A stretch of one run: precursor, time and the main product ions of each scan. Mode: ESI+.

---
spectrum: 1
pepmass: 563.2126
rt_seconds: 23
productMz: [136.9405,202.9691,218.9436,284.9713,300.9454,316.9200,382.9510,398.9206,464.9510,480.9272]
height: [74,15,61,22,100,38,17,24,60,36]

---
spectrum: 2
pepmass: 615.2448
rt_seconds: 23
productMz: [270.9489,284.9726,286.9709,292.8712,300.9455,376.9335,450.9814,524.1968,597.2277,615.2418]
height: [12,9,22,12,9,9,32,14,37,100]

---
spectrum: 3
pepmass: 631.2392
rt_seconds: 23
productMz: [284.9717,286.9731,299.1372,300.9505,302.9461,450.9782,466.9513,532.8165,548.9518,631.2410]
height: [34,31,62,23,47,26,40,20,31,100]

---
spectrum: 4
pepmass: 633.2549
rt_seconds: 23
productMz: [255.1139,299.1390,301.1200,315.1311,333.1462,354.9633,443.1477,597.2339,615.2410,633.2515]
height: [5,11,18,5,20,4,4,4,7,100]

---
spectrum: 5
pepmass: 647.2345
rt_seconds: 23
productMz: [136.9395,284.9774,294.8746,300.9438,302.9447,318.9143,466.9537,482.9229,564.9229,647.2344]
height: [35,37,35,36,58,39,63,64,52,100]

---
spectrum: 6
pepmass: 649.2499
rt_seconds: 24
productMz: [136.9401,270.9478,299.1364,300.1391,301.1184,453.1779,484.9245,550.7803,550.8548,649.2452]
height: [10,9,21,8,8,9,16,17,9,100]

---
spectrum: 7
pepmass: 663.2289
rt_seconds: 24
productMz: [136.9405,218.9429,220.9394,300.9442,302.9449,316.9183,318.9173,482.9305,562.9352,564.9285]
height: [49,46,48,71,62,55,85,94,42,100]

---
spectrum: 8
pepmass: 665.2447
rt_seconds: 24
productMz: [315.1346,333.1110,469.1290,484.9272,529.2042,564.9512,566.8912,567.0877,587.2134,665.2487]
height: [27,31,25,23,66,26,23,26,29,100]

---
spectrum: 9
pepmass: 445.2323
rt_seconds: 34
productMz: [59.0652,195.0356,324.9727,361.9535,377.2682,384.9692,417.2049,445.2257]
height: [100,4,6,18,62,19,6,68]

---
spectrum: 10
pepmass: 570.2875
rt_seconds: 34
productMz: [116.9686,134.9791,195.0359,570.2878]
height: [15,2,100,69]

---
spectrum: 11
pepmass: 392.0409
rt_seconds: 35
productMz: [196.0416,288.0564,376.2599]
height: [6,2,100]

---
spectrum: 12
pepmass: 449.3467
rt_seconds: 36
productMz: [74.1041,195.0351,281.0122,337.0331,368.9946,376.2597,376.2766,389.2129,393.0862,449.3531]
height: [6,16,6,12,9,47,10,3,18,100]

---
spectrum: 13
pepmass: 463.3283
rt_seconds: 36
productMz: [88.0804,126.0724,345.1744,376.2595,384.9680,439.9372,444.9936,445.3355,463.3261]
height: [18,3,5,85,11,9,45,9,100]

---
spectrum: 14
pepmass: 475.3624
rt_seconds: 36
productMz: [100.1130,289.1743,293.1869,302.1917,376.2583,415.1950,415.2160,415.2404,473.8476,475.3615]
height: [11,4,6,7,70,8,17,4,4,100]

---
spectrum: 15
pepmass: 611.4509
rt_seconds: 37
productMz: [219.1738,219.1963,302.1909,356.0590,376.2571,593.3612,609.5260,611.4515]
height: [38,1,1,2,60,2,2,100]

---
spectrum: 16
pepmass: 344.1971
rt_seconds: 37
productMz: [59.0634,85.0302,135.0480,174.9915,201.0559,285.2082,286.1485,300.0230,327.0800,344.1960]
height: [100,26,15,7,44,17,45,9,19,54]

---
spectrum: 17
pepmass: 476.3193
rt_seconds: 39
productMz: [59.0673,101.0723,101.0837,101.1100,374.9431,376.2549,377.2614,416.2117,476.3220]
height: [4,18,3,5,20,27,50,29,100]

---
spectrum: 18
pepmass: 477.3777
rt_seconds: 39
productMz: [102.0958,102.1277,119.0842,193.1039,195.0370,376.2603,376.2915,395.1070,417.2066,477.3797]
height: [4,25,3,3,9,28,3,5,3,100]

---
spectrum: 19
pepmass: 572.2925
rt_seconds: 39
productMz: [116.9682,195.0350,196.0396,197.0417,201.0578,286.1444,287.1492,414.2196,531.1026,572.2927]
height: [19,52,33,11,9,36,38,9,3,100]

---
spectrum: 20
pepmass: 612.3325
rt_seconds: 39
productMz: [116.9735,134.9777,195.0357,237.0826,286.1502,355.0721,552.2559,556.1362,594.2206,612.3249]
height: [3,3,49,100,3,3,4,3,3,24]

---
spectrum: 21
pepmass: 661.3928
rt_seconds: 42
productMz: [201.0553,286.1429,376.2592,601.2372,661.3923]
height: [10,100,11,3,29]

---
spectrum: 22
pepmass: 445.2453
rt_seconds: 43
productMz: [59.0642,59.0849,116.9660,147.1244,183.1212,195.0358,253.1994,271.2042,445.2459]
height: [23,1,2,2,1,3,1,11,100]

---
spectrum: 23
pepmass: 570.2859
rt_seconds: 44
productMz: [116.9685,134.9789,195.0358,570.2864]
height: [15,2,100,78]

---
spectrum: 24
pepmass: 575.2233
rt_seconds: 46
productMz: [324.0013,370.0450,418.0495,446.0742,474.1084,502.1381,502.1763,558.2011,558.2656,575.2271]
height: [5,5,6,9,3,69,9,100,3,10]

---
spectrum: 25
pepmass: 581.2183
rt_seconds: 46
productMz: [116.9680,195.0358,253.0961,295.1102,463.2133,537.2537,581.2255]
height: [12,100,2,3,4,4,60]

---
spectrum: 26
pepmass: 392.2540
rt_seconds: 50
productMz: [57.0726,195.0309,207.1110,224.1384,290.1824,308.1970,332.0552,333.1993,374.2447,392.2512]
height: [6,2,18,7,4,52,4,4,41,100]

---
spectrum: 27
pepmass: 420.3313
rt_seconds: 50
productMz: [135.1242,153.1301,191.1781,195.0345,195.1216,195.1442,325.0406,378.1899,379.2059,379.2235]
height: [24,26,72,56,100,15,32,48,20,20]

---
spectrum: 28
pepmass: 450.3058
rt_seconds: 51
productMz: [308.1888,337.0140,337.0287,338.0302,377.0976,393.0813,394.0930,409.1706,433.1530,450.3076]
height: [10,10,10,22,11,33,100,28,4,63]

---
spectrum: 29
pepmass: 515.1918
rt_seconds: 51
productMz: [116.9658,409.1773,473.1445,515.1887]
height: [2,32,65,100]

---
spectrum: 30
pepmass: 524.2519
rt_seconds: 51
productMz: [165.0308,331.1292,339.0389,377.0920,387.1932,395.1014,433.1504,451.1633,507.2210,524.2508]
height: [2,15,3,6,9,18,11,100,5,8]

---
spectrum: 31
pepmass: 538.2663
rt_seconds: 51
productMz: [175.0198,195.0345,331.1289,387.1927,395.0985,433.1590,451.1648,479.9550,493.2084,538.2687]
height: [7,12,28,47,33,26,81,9,46,100]

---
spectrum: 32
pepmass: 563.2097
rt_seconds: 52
productMz: [59.0659,116.9677,134.9802,195.0365,196.0408,369.0736]
height: [3,20,4,100,4,3]

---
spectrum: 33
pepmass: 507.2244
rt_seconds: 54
productMz: [195.0344,331.1330,377.0899,387.1990,395.0993,395.1188,433.1592,446.9781,451.1666,489.1097]
height: [5,32,16,19,18,14,14,6,100,10]

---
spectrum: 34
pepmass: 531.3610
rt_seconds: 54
productMz: [195.0438,307.1816,337.2162,411.1837,472.1778,474.1529,475.1512,489.1172,489.1361,490.1311]
height: [10,13,6,37,7,15,100,73,12,5]

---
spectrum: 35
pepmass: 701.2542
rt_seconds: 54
productMz: [116.9688,152.9899,195.0363,451.1655,645.1937,701.2545]
height: [6,1,61,7,14,100]

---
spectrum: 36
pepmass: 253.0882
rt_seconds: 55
productMz: [59.0632,114.9535,116.9678,134.9786,195.0359,211.1108,221.1189,253.0901]
height: [44,3,79,6,100,3,2,13]

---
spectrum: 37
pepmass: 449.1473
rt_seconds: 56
productMz: [116.9755,147.1120,337.0203,393.0865,430.9743,431.0275,449.1451]
height: [4,4,40,100,6,12,59]

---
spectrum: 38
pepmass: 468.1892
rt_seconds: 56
productMz: [175.0165,184.0770,331.1265,377.0923,387.1911,395.1008,427.0081,427.1335,433.1484,451.1634]
height: [6,12,17,16,10,42,8,8,8,100]

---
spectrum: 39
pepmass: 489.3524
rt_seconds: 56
productMz: [195.0354,217.0289,311.2309,385.2374,489.3526]
height: [6,2,4,14,100]

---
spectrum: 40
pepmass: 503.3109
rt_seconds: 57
productMz: [59.0659,116.9688,147.1163,165.0323,195.0345,217.0997,309.0404,409.1683,447.1707,503.3099]
height: [7,18,3,5,32,24,4,4,40,100]

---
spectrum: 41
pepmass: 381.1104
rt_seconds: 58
productMz: [195.0363,216.9488,239.1245,303.9734,320.9955,381.1078]
height: [49,19,5,17,17,100]

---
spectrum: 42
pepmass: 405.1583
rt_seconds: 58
productMz: [83.0486,116.9685,119.0262,175.0137,195.0337,260.9644,293.0331,349.0966,387.0344,405.1601]
height: [3,9,3,18,25,4,32,100,4,53]

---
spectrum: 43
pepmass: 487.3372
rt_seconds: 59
productMz: [217.0163,232.9822,324.8968,324.9184,427.0145,450.9708,469.3128,487.3349]
height: [1,6,1,3,39,5,5,100]

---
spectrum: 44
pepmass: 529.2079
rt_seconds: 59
productMz: [409.1756,417.0670,471.1680,471.6749,473.1454,529.2070]
height: [22,2,7,2,100,33]

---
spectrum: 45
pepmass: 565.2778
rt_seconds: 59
productMz: [59.0627,116.9667,195.0354,268.9471,310.9971,329.0078,353.0448,371.0534,509.2150,565.2822]
height: [3,6,34,3,7,13,3,100,7,37]

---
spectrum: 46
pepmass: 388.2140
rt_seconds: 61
productMz: [133.0958,146.8743,175.0151,195.0360,310.1444,315.1339,365.1707,371.2008,388.2136]
height: [14,10,38,6,10,100,5,77,68]

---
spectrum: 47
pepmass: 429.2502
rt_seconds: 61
productMz: [59.0674,116.9701,193.0184,195.0376,235.0683,371.0526,371.0681,429.2473]
height: [28,2,12,25,6,16,11,100]

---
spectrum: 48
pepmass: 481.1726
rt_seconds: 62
productMz: [83.0542,165.0311,195.0406,227.0450,313.1276,425.1138,425.1407,481.1727]
height: [9,4,24,4,11,50,6,100]

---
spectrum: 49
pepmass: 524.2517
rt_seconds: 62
productMz: [275.0815,321.0297,331.1266,377.0883,387.1885,395.0999,433.1603,451.1643,451.2126,524.2580]
height: [8,8,21,15,5,46,9,100,10,30]

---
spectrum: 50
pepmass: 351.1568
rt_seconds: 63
productMz: [133.0313,165.0702,193.0657,202.0789,221.0971,231.0777,233.0616,259.0771,277.0837,351.1575]
height: [5,8,63,9,5,8,11,17,100,20]

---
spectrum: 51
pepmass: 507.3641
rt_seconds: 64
productMz: [59.0628,104.1100,116.9703,195.0348,331.1228,339.2516,448.1882,451.1659,507.3627]
height: [1,2,14,60,3,25,16,15,100]

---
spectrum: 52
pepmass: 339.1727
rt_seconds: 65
productMz: [98.9792,129.0688,158.9980,227.0467,227.0655,256.1365,256.9658,274.9726,283.1069,321.2002]
height: [23,6,8,44,10,3,100,5,61,9]

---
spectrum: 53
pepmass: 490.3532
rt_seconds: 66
productMz: [85.0291,104.1053,195.0349,285.2576,431.2149,488.7419,490.3515]
height: [4,11,8,9,64,8,100]

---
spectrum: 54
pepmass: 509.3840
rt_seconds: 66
productMz: [195.0343,215.1791,339.2562,393.0860,437.3376,448.9896,449.1447,473.3651,491.3685,509.3896]
height: [20,4,21,45,18,42,27,49,80,100]

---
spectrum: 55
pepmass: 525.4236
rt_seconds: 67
productMz: [97.1107,104.1084,195.0320,452.1592,525.4169]
height: [10,5,10,41,100]

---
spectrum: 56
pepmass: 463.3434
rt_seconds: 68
productMz: [195.0425,196.0455,427.3389,445.3386,463.3391]
height: [26,4,20,20,100]

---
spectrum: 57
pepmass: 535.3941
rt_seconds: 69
productMz: [83.0877,256.9627,413.2759,467.1698,517.3749,535.3954]
height: [5,12,9,9,32,100]

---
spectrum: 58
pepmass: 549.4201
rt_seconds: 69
productMz: [59.0673,195.0364,489.2877,489.3486,508.3314,531.3277,549.4122]
height: [34,100,99,59,81,31,21]

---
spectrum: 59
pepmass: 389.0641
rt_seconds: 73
productMz: [116.9689,134.9784,152.9896,195.0363,329.0091,371.0536,389.0633]
height: [39,5,2,100,3,17,4]

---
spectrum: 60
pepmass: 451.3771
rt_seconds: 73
productMz: [165.0312,195.0352,196.0369,377.0934,390.9710,391.3553,395.1029,415.3462,415.3645,433.3511]
height: [27,22,26,36,100,82,45,28,84,96]

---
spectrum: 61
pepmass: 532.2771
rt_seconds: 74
productMz: [86.0978,104.1083,125.0010,166.0613,184.0715,473.2039,515.3428,532.2750]
height: [2,8,5,4,12,30,9,100]

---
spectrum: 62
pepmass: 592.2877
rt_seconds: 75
productMz: [104.1104,195.0388,293.1871,368.0661,533.2518,574.2297,575.2216,575.2443,592.2863]
height: [13,14,7,11,32,9,14,42,100]

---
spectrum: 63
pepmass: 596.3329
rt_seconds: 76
productMz: [125.0019,184.0726,402.2003,550.1689,550.2044,594.3505,594.4686,596.3318]
height: [2,53,1,3,1,1,2,100]

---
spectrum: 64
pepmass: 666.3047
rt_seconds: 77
productMz: [104.1110,367.1899,367.2033,472.3306,503.1814,547.2025,550.2634,606.2880,606.3174,666.3022]
height: [4,2,10,2,6,4,11,47,7,100]

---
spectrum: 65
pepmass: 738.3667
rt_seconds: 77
productMz: [184.0731,526.3298,544.3381,738.3633]
height: [10,6,100,14]

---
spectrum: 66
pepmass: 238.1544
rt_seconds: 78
productMz: [59.0559,92.9348,116.9671,117.9729,134.9749,195.0354,196.0428]
height: [3,7,100,30,8,35,45]

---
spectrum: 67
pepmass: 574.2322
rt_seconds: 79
productMz: [135.0212,176.0096,184.0723,204.0408,274.0817,304.0918,322.1141,323.1798,368.0674,574.2331]
height: [3,14,4,16,4,3,5,3,30,100]

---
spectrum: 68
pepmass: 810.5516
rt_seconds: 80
productMz: [104.1071,353.2149,520.3351,520.3593,616.1799,707.0992,793.5220,793.5566,794.0157,810.5511]
height: [4,2,8,4,25,2,3,9,1,100]

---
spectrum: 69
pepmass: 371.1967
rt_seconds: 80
productMz: [116.9675,159.0209,195.0357,211.0552,215.0824,266.9971,268.9511,310.9921,329.0046,371.1980]
height: [20,22,28,3,12,4,8,3,2,100]

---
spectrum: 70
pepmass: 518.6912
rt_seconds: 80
productMz: [184.0739,313.2711,464.3615,483.3122,501.4030]
height: [91,20,48,98,100]

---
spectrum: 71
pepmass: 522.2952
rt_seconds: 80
productMz: [86.0984,98.9929,104.1086,105.1126,125.0081,184.0712,185.0764,186.0780,503.3664,504.3361]
height: [8,5,22,10,6,100,40,21,8,46]

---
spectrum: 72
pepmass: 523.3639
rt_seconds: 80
productMz: [104.1102,105.1109,106.1093,125.0006,184.0741,185.0765,186.0782,505.1751,505.3322,505.3558]
height: [36,30,13,16,100,84,95,16,47,19]

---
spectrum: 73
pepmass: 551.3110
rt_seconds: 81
productMz: [104.1079,184.0749,319.2008,343.1935,355.2133,479.1811,492.2691,499.2133,523.2006,526.3278]
height: [69,100,41,78,32,55,37,37,58,84]

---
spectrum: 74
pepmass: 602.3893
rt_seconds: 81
productMz: [104.1088,184.0735,486.2771,526.3262,542.3218,544.3372,602.3875]
height: [4,11,2,6,3,100,4]

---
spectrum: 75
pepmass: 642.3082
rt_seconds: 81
productMz: [104.1101,192.9580,343.1962,523.2068,523.2311,526.2533,526.2686,582.2916,582.3196,642.3052]
height: [3,3,18,5,4,3,10,31,4,100]

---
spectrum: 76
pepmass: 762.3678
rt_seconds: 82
productMz: [104.1091,184.0713,568.3339,568.3791,599.1517,762.3667]
height: [3,4,100,2,3,11]

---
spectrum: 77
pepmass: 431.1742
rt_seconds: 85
productMz: [116.9694,195.0356,223.0521,237.0835,243.0187,279.1122,319.0475,335.1765,375.1111,431.1726]
height: [9,22,11,38,6,7,9,9,20,100]

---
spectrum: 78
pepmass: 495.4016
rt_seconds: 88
productMz: [104.1078,184.0744,195.0387,267.1610,441.3891,454.1524,454.1773,459.3778,477.3241,477.3862]
height: [18,100,27,31,18,22,37,55,19,23]

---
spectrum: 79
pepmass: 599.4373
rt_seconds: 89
productMz: [104.1078,184.0744,185.0759,195.0367,515.3141,538.1468,558.2893,558.3483,581.3432,599.4370]
height: [17,23,7,5,4,4,3,3,6,100]

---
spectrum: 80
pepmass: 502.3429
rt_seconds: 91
productMz: [148.8887,232.9827,291.2334,313.2749,359.2092,361.2716,443.2752,461.1920,484.2847,485.3472]
height: [11,40,7,28,12,20,41,100,22,43]

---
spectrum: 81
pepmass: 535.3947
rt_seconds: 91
productMz: [86.0979,162.9548,339.2497,341.1826,400.7271,475.1671,475.2253,475.2694,476.2270,535.3967]
height: [6,9,33,6,13,25,9,3,37,100]

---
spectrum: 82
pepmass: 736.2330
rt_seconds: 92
productMz: [116.9682,195.0363,658.2578,736.2303]
height: [13,100,3,41]

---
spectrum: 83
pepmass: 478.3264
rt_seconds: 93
productMz: [163.0152,195.0351,297.1220,337.2720,450.1978,460.1851,460.2076,460.2885,461.1769,478.3262]
height: [8,4,7,20,6,6,4,10,4,100]

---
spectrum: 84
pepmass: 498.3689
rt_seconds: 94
productMz: [86.0985,104.1082,105.1117,124.9998,184.0729,185.0761,186.0773,315.2812,480.3336,496.7632]
height: [5,16,6,7,100,43,34,5,38,4]

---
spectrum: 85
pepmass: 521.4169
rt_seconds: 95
productMz: [184.0727,185.0753,405.3853,461.1798,462.2546,467.3852,485.4036,503.3279,503.4064,521.4185]
height: [60,19,12,17,17,14,19,15,33,100]

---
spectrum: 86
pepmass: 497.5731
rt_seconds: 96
productMz: [86.0987,104.1086,105.1115,125.0004,184.0736,185.0763,314.2772,420.2583,479.3322,495.7723]
height: [6,25,8,9,100,36,7,3,50,6]

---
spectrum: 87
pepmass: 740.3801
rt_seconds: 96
productMz: [184.0731,528.3544,546.3547,680.2552,740.3805]
height: [8,8,100,3,11]

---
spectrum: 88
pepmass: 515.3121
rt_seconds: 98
productMz: [104.1083,162.9482,240.1002,313.2727,431.1858,475.2104,478.2571,478.3287,485.7800,515.3143]
height: [14,4,2,3,6,3,3,21,7,100]

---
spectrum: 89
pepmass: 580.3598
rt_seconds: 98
productMz: [86.0991,104.1082,125.0009,184.0726,464.2769,478.3297,520.2947,522.3515,539.1306,580.3591]
height: [1,1,4,39,2,2,2,22,2,100]

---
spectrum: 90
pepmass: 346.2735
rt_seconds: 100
productMz: [115.1232,131.0908,157.1002,172.9928,201.1294,258.0297,284.0241,300.0110,302.0332,346.2777]
height: [10,8,9,12,7,26,63,8,36,100]

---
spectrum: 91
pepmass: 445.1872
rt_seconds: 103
productMz: [146.8724,215.1397,223.0492,232.9814,241.1956,279.1148,341.0226,389.1159,389.1272,445.1874]
height: [4,5,18,4,8,8,9,8,23,100]

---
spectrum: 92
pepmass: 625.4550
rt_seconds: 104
productMz: [104.1078,184.0691,478.3307,498.7864,504.3375,528.3222,534.2899,541.3316,583.2079,625.4525]
height: [15,1,1,3,2,26,3,2,3,100]

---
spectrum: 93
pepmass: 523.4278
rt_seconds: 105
productMz: [86.0983,104.1085,105.1114,125.0002,166.0636,184.0734,185.0765,340.2922,505.3486,521.7057]
height: [4,22,6,8,2,100,29,5,43,3]

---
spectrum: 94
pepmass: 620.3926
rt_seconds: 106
productMz: [104.1081,162.9465,184.0724,321.2097,445.2049,457.2010,501.2278,504.2759,560.3016,620.3886]
height: [39,10,27,21,24,34,25,57,91,100]

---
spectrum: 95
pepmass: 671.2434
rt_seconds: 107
productMz: [116.9679,195.0357,435.1739,477.2317,555.1295,671.2438]
height: [12,100,2,2,5,40]

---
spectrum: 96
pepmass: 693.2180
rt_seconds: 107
productMz: [217.0157,393.1848,457.1482,499.1980,641.4077,693.2272]
height: [10,2,25,100,3,34]

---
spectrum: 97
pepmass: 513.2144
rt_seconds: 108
productMz: [187.0143,250.9833,393.1788,457.1502,513.2148]
height: [2,18,3,100,31]

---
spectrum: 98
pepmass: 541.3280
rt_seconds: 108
productMz: [104.1095,240.1038,321.2143,339.2891,457.2081,458.1558,500.2076,504.3485,511.7913,541.3284]
height: [15,6,8,8,16,8,14,20,6,100]

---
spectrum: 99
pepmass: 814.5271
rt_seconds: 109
productMz: [104.1092,490.0822,504.2728,504.3475,560.3030,620.3144,620.3985,754.3336,811.9272,814.5206]
height: [6,3,3,3,10,3,12,100,3,59]

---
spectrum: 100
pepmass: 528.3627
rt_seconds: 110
productMz: [104.1078,161.0193,289.2787,339.2878,345.2966,425.2757,469.2884,504.3387,526.6605,528.3621]
height: [8,4,2,6,3,5,46,3,5,100]

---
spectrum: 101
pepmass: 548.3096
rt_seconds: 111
productMz: [104.1090,184.0738,435.1620,436.1703,489.2332,489.2497,507.2780,507.3273,507.3448,548.3110]
height: [5,41,5,8,16,13,7,7,4,100]

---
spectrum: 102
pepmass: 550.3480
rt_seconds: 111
productMz: [59.0638,60.0694,183.0450,184.0730,186.0779,229.0039,435.1670,491.2297,491.2559,550.3480]
height: [19,3,2,58,1,6,18,6,2,100]

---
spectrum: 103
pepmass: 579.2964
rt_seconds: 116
productMz: [59.0627,163.0181,355.2184,385.0713,385.2125,436.1709,465.1773,519.2208,519.2449,579.3033]
height: [17,11,11,8,8,7,17,14,9,100]

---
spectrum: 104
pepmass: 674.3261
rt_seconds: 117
productMz: [59.0653,184.0717,480.3432,534.2829,560.2183,616.1703,616.2120,618.2117,632.1535,672.1708]
height: [8,26,100,7,20,19,5,11,6,3]

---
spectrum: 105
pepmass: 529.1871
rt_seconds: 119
productMz: [409.1732,473.1248,522.3804,529.1875]
height: [31,50,19,100]

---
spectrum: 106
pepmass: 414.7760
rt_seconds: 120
productMz: [104.1087,112.9908,124.9965,162.9452,184.0760,192.9555,222.0202,307.1957,309.2072,414.7772]
height: [10,32,8,9,46,14,5,24,67,100]

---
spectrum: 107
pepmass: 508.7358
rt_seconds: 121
productMz: [86.1005,104.1097,184.0723,448.2943,473.3665,490.4218,491.3766]
height: [17,100,96,19,97,39,20]

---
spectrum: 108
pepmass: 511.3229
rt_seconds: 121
productMz: [86.0985,104.1091,105.1112,125.0013,184.0736,185.0762,258.1088,328.2928,493.3459,509.7426]
height: [4,23,7,7,100,27,2,7,40,5]

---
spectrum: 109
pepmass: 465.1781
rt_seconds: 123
productMz: [113.0001,117.0105,147.0189,165.0319,195.0410,213.0523,259.0122,409.1197,447.1715,465.1804]
height: [11,6,6,4,14,41,58,9,11,100]

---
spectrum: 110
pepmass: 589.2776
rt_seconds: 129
productMz: [101.0716,201.0432,395.0734,533.1307,589.2734]
height: [3,44,100,3,15]

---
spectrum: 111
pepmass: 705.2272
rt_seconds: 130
productMz: [217.0175,455.1370,511.1964,649.1454,705.2272]
height: [40,18,68,2,100]

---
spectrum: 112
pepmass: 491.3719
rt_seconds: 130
productMz: [147.0203,211.1299,322.0324,323.0331,377.0883,378.0952,379.0984,434.1536,435.1577,491.3692]
height: [16,12,21,35,19,43,79,13,46,100]

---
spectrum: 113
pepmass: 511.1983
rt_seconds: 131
productMz: [184.0746,390.9696,450.9570,450.9930,455.1347,511.1958]
height: [5,8,1,3,46,100]

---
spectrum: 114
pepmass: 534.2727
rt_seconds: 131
productMz: [147.0201,244.9986,321.0287,377.0929,433.1535,478.2098,489.2136,534.2733]
height: [2,5,8,15,100,2,8,47]

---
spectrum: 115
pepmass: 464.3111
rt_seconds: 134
productMz: [145.0968,146.8667,292.3038,310.3135,341.0163,401.3297,446.1594,446.3054,447.1223,464.3081]
height: [4,5,28,15,12,4,4,4,10,100]

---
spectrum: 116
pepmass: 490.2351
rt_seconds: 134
productMz: [146.8706,147.0204,232.9828,233.9852,296.1947,321.0327,322.0312,377.0927,378.0916,434.1540]
height: [12,28,54,17,14,27,36,65,100,54]

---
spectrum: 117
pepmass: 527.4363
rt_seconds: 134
productMz: [184.0733,185.0763,186.0776,187.0829,455.7052,457.1513,468.2882,486.3147,509.3626,527.4305]
height: [29,17,16,6,6,100,3,4,12,10]

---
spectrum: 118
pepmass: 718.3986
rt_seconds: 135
productMz: [184.0727,506.3592,524.3694,524.4086,658.2286,658.3661,660.4245,677.2667,677.4502,718.3976]
height: [43,4,100,3,7,3,4,4,2,26]

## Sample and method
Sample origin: Homo sapiens
Sample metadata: material: plasma; method: QTOF positive mode
Data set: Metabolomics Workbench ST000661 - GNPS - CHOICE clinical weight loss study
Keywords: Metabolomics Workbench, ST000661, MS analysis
